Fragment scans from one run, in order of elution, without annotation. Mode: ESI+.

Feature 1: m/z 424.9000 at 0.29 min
88.0866 <3>
90.9767 <100>
116.8774 <3>
220.9343 <60>
272.2207 <4>
288.9220 <30>
309.2661 <4>

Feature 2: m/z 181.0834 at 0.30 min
51.9039 <4>
56.9653 <7>
110.0577 <7>
111.9683 <5>
116.9659 <10>
123.0417 <55>
130.9817 <7>
140.0682 <8>
144.9975 <8>
156.9977 <5>
157.9741 <5>
158.0169 <18>
159.0132 <100>
181.0843 <23>

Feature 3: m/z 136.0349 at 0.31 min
91.0542 <9>
97.0076 <14>
99.0032 <17>
113.0188 <38>
117.9595 <2>
122.0192 <100>
136.0349 <34>

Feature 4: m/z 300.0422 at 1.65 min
53.0846 <5>
63.9243 <6>
68.9580 <6>
77.9298 <6>
108.8661 <7>
115.0565 <8>
181.9792 <16>
199.9899 <54>
254.1724 <8>
282.0305 <31>
300.0425 <100>

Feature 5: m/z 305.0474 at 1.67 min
70.9021 <2>
122.0629 <2>
181.9795 <47>
199.9900 <100>
218.0014 <5>
225.9699 <12>
243.9796 <11>
274.0210 <2>
282.0314 <38>
283.2040 <3>
300.0422 <92>
301.0434 <3>

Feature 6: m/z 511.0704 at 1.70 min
78.9614 <4>
99.9357 <4>
113.0309 <4>
260.2326 <4>
285.9528 <5>
308.3471 <6>
310.9655 <32>
336.9439 <10>
387.3213 <5>
411.0182 <54>
436.9941 <17>
511.0695 <100>

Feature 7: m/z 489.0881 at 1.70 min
52.0065 <3>
125.9897 <6>
181.9790 <40>
199.9904 <67>
243.9805 <7>
259.0307 <5>
264.0210 <5>
282.0316 <58>
288.9826 <6>
300.0422 <100>
306.9943 <29>
332.9751 <8>
389.0355 <24>
407.0478 <28>
415.0189 <5>
424.0928 <5>
433.0256 <19>

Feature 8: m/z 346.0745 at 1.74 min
83.9211 <3>
101.1001 <3>
109.9591 <3>
181.9793 <19>
199.9900 <44>
243.9806 <5>
282.0317 <53>
300.0421 <100>
305.0497 <3>
318.0571 <4>

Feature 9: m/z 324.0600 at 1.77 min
73.9952 <3>
136.9230 <3>
181.9795 <33>
199.9900 <70>
218.0013 <4>
225.9686 <4>
243.9407 <12>
243.9802 <5>
245.9369 <4>
261.9526 <4>
282.0311 <36>
283.0352 <11>
300.0420 <100>
301.0443 <17>
302.0386 <6>
318.0529 <4>

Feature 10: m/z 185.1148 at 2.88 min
84.9599 <85>
102.9703 <24>
120.9809 <9>
134.0125 <5>
143.9968 <6>
162.0074 <27>
185.1147 <100>

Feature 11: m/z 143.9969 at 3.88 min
56.9653 <3>
62.9295 <3>
79.0181 <24>
84.9598 <47>
88.0233 <26>
97.0077 <11>
97.0285 <3>
102.9703 <15>
103.9556 <2>
120.0237 <12>
120.9808 <10>
121.9662 <29>
122.0193 <100>
134.0124 <3>

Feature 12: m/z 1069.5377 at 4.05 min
500.2141 <100>
501.2160 <11>
516.1884 <2>
517.1901 <2>
518.2261 <19>
536.2371 <13>
554.2461 <32>

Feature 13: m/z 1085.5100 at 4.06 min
84.9187 <2>
206.1696 <2>
267.9622 <2>
312.9374 <2>
425.2780 <2>
514.1724 <3>
515.1848 <3>
516.1871 <100>
517.1902 <9>
534.1972 <47>
551.2063 <4>
552.2067 <11>
570.2171 <17>
628.9836 <3>
982.6195 <3>

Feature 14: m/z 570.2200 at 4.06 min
220.8956 <2>
253.1954 <9>
266.2430 <2>
330.7169 <2>
390.3167 <2>
514.1697 <12>
516.1863 <100>
517.1868 <18>
534.1965 <38>
552.2111 <21>
570.2189 <40>

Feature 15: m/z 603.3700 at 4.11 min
70.0653 <3>
88.0758 <100>
89.1075 <3>
126.0218 <14>
199.1917 <2>
208.0634 <3>
209.1328 <3>
225.1645 <3>
319.2425 <5>
337.2512 <22>
338.2545 <4>
462.2672 <57>
463.2677 <10>
480.2777 <3>

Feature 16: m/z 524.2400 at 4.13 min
75.9387 <5>
149.9996 <10>
166.9783 <5>
226.0119 <6>
242.0078 <33>
244.0249 <7>
260.8065 <7>
295.2428 <8>
319.2428 <26>
337.2525 <100>
338.2558 <8>
396.2594 <7>
443.1226 <6>
506.2320 <35>
524.2418 <72>

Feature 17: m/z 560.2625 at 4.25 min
50.0501 <1>
90.9652 <1>
103.9291 <1>
126.0220 <3>
140.9515 <1>
159.1164 <1>
208.0639 <1>
209.1331 <1>
227.1432 <1>
273.2956 <1>
289.7953 <1>
312.1430 <1>
319.2416 <1>
337.2526 <4>
462.2671 <11>
480.2721 <1>
542.2456 <1>
560.2627 <100>

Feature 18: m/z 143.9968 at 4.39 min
56.9653 <6>
62.9295 <5>
70.0130 <4>
79.0181 <42>
84.9598 <42>
88.0232 <42>
97.0077 <9>
97.0284 <4>
102.9703 <13>
103.9556 <2>
120.0235 <10>
120.9809 <9>
121.9662 <39>
122.0193 <100>
134.0123 <2>

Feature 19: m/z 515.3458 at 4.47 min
59.0719 <1>
81.8860 <1>
388.7811 <2>
430.2930 <12>
456.3100 <8>
462.2692 <7>
515.3456 <100>

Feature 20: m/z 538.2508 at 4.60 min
50.9156 <1>
128.0695 <1>
138.0078 <1>
148.0038 <35>
395.2555 <9>
395.7481 <1>
413.2654 <9>
484.2458 <6>
502.2361 <13>
520.2385 <23>
521.2482 <2>
538.2505 <100>

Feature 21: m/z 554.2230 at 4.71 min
98.8987 <10>
335.1885 <12>
369.3204 <12>
500.2138 <14>
518.2028 <100>
536.2262 <53>

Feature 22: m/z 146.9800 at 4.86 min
64.9276 <20>
97.0075 <7>
102.9889 <2>
105.9539 <7>
122.0191 <11>
123.0227 <7>
123.9644 <100>
124.0149 <94>
142.0256 <18>
146.9801 <2>

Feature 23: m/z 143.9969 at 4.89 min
56.9653 <11>
62.9295 <6>
70.0129 <6>
79.0181 <54>
84.9598 <51>
88.0232 <55>
90.0195 <3>
97.0077 <10>
97.0282 <4>
102.9703 <16>
103.9554 <5>
104.0084 <2>
120.0237 <9>
120.9809 <11>
121.9661 <60>
122.0193 <100>
134.0124 <4>
140.0295 <2>

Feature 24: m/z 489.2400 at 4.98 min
60.9514 <3>
80.9480 <100>
85.0265 <3>
300.8979 <4>
411.2228 <6>
425.2788 <4>
429.2305 <9>
447.2426 <43>
448.2445 <25>
453.2605 <16>
465.2531 <78>
466.2585 <35>
489.2343 <15>

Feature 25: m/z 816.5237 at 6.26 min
51.0807 <6>
56.9835 <5>
78.9305 <6>
81.0697 <8>
96.8645 <6>
126.0219 <70>
181.9116 <7>
199.1476 <9>
208.0642 <8>
209.1322 <37>
227.1435 <28>
227.1798 <8>
319.2429 <34>
337.2532 <100>
338.2546 <9>
355.2642 <29>
385.1882 <8>
462.2672 <63>
463.0119 <8>
463.2714 <10>

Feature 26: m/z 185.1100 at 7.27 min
84.9598 <100>
102.9702 <31>
120.9649 <38>
120.9807 <12>
121.9658 <8>
143.9971 <8>
152.9547 <7>
162.0069 <47>

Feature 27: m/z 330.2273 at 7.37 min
153.0029 <13>
155.0189 <18>
171.0140 <100>
172.0143 <7>
207.1257 <2>
223.1189 <4>
239.1128 <31>
240.1135 <2>
307.2122 <10>

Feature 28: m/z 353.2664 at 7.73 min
80.9481 <9>
95.0160 <9>
117.0733 <6>
141.8257 <6>
230.1400 <43>
270.1362 <8>
353.2686 <100>

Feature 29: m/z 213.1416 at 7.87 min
88.0758 <7>
89.9062 <3>
90.9033 <9>
121.9574 <2>
129.0481 <3>
130.9330 <2>
130.9581 <2>
131.9299 <28>
141.0005 <6>
145.0431 <9>
148.9436 <13>
148.9688 <17>
149.9406 <100>
166.9797 <2>
167.9513 <10>
172.9563 <9>
195.1312 <4>
213.1420 <22>

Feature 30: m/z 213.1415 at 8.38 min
83.0856 <3>
88.0759 <11>
90.9032 <9>
97.1011 <3>
121.9569 <3>
129.0480 <12>
131.9295 <26>
141.0003 <3>
145.0428 <13>
148.9434 <9>
148.9691 <10>
149.9404 <100>
158.0263 <2>
167.9512 <10>
170.1905 <3>
172.9554 <3>
195.1314 <10>
197.1092 <4>
213.1415 <41>

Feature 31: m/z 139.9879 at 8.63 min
57.9353 <17>
72.9373 <4>
74.0966 <9>
90.9476 <2>
98.9612 <5>
113.9638 <2>
116.9719 <100>
139.9878 <5>

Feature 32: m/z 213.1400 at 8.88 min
88.0757 <8>
90.9034 <8>
97.1014 <3>
121.9568 <2>
129.0483 <13>
130.9334 <2>
131.0275 <2>
131.9297 <32>
141.0003 <2>
145.0427 <14>
148.9435 <7>
149.9404 <100>
167.9513 <8>
170.1902 <4>
172.1688 <2>
172.9564 <8>
176.1387 <2>
195.1312 <12>
197.1100 <3>
213.1418 <51>

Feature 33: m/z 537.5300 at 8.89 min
51.0407 <5>
196.0648 <6>
201.0513 <7>
281.2930 <20>
282.2784 <100>
299.3063 <25>

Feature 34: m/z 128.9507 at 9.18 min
55.0548 <6>
55.9347 <4>
59.9307 <6>
70.0655 <4>
72.9376 <5>
83.0859 <3>
86.0066 <100>
86.0965 <5>
88.0759 <14>
95.0116 <15>
111.9686 <32>
112.9666 <6>
118.9674 <5>
124.9528 <4>

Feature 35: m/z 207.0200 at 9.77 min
115.9641 <100>
116.9720 <5>
133.9747 <52>
156.9910 <4>
165.9915 <5>
184.0019 <15>

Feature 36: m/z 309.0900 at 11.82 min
90.9768 <13>
121.9662 <4>
138.9928 <4>
186.9932 <4>
204.0200 <2>
210.0089 <5>
227.0352 <13>
228.0195 <17>
229.0138 <8>
245.0475 <3>
268.0618 <100>
269.0648 <6>
309.0883 <11>

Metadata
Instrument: Q Exactive
Run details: run type: standard; material: taurocholic acid; method: C18 reverse phase, positive ESI, Q Exactive
Data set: ONR Primary Bile acids
Accession: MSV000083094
